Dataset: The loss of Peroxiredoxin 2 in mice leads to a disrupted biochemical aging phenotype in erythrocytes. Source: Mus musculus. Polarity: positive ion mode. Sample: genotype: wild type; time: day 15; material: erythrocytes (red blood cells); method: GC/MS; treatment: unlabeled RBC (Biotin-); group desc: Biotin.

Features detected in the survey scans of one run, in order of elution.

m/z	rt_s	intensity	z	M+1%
97.2	819	8.1e4	-	-
265.2	820	7.5e4	1	29
355.1	820	7.2e4	-	-
72.1	821	9.7e4	-	-
205.2	821	7.8e4	-	-
209.1	822	1.6e5	-	-
324.9	822	8.6e4	-	-
119.1	822	7.6e4	-	-
377.1	822	6.5e4	-	-
429.2	822	1.3e5	1	24
77.1	822	7.4e4	-	-
193.1	822	1.2e5	-	-
69.1	822	6.6e4	-	-
72.5	823	2.3e5	-	-
283.1	823	1.1e5	-	-
205.5	823	9.6e4	-	-
103.0	823	7.0e4	-	-
325.1	824	6.9e4	-	-
249.1	824	6.3e4	-	-
129.0	824	6.8e4	-	-
267.2	825	1.1e5	1	24
146.3	825	8.6e4	-	-
265.1	825	6.4e4	-	-
119.0	825	7.2e4	-	-
193.4	826	7.9e4	-	-
117.1	826	7.5e4	-	-
221.2	826	1.3e5	1	17
148.0	827	9.1e4	-	-
429.1	827	6.5e4	-	-
205.2	828	1.3e5	-	-
132.7	828	6.2e4	-	-
210.1	828	6.0e4	-	-
197.1	828	6.5e4	-	-
132.0	828	6.3e4	-	-
280.8	829	2.1e5	-	-
57.1	829	7.6e4	-	-
251.2	829	8.2e4	-	-
284.1	829	7.1e4	-	-
72.4	830	1.3e5	-	-
325.0	830	7.6e4	-	-
282.0	830	1.5e5	-	-
133.1	830	1.2e5	-	-
311.4	830	1.2e5	-	-
148.1	830	8.7e4	-	-
77.1	830	6.3e4	-	-
340.7	831	1.2e5	-	-
283.1	831	1.2e5	-	-
342.1	831	8.1e4	-	-
206.4	831	1.9e5	-	-
204.7	831	8.2e4	-	-
95.1	831	7.5e4	-	-
146.4	831	7.5e4	-	-
144.1	831	7.2e4	-	-
69.1	831	6.8e4	-	-
266.3	831	6.5e4	-	-
55.1	832	9.3e4	-	-
149.1	832	8.0e4	-	-
299.1	832	1.2e5	1	30
298.7	833	6.6e4	-	-
327.1	833	9.4e4	-	-
72.2	833	9.2e4	-	-
116.9	834	7.2e4	-	-
206.1	834	1.8e5	-	-
299.0	834	1.0e5	-	-
221.0	835	1.1e5	-	-
355.2	835	8.3e4	-	-
429.0	835	7.8e4	-	-
221.3	835	9.7e4	-	-
96.1	835	1.4e5	-	-
146.6	835	1.2e5	-	-
299.5	835	6.1e4	-	-
71.2	835	6.1e4	-	-
265.0	835	6.5e4	-	-
190.7	836	8.6e4	-	-
325.1	836	8.3e4	-	-
72.3	837	1.4e5	-	-
326.3	838	6.7e4	-	-
95.0	838	6.3e4	-	-
265.3	838	1.0e5	-	-
280.2	838	9.4e4	-	-
149.0	839	6.2e4	-	-
205.7	839	1.1e5	-	-
342.1	839	7.6e4	-	-
343.1	839	7.2e4	-	-
280.4	839	1.2e5	-	-
340.6	839	1.1e5	-	-
355.2	840	7.2e4	-	-
249.0	840	7.0e4	-	-
77.1	840	7.9e4	-	-
146.1	840	8.7e4	-	-
179.0	841	8.1e4	-	-
205.3	842	1.1e5	-	-
221.2	842	9.4e4	-	-
55.1	842	7.0e4	-	-
190.3	842	6.2e4	-	-
206.4	842	2.2e5	-	-
299.1	842	1.5e5	-	-
133.1	842	1.4e5	-	-
74.1	842	1.3e5	-	-
92.9	842	6.4e4	-	-
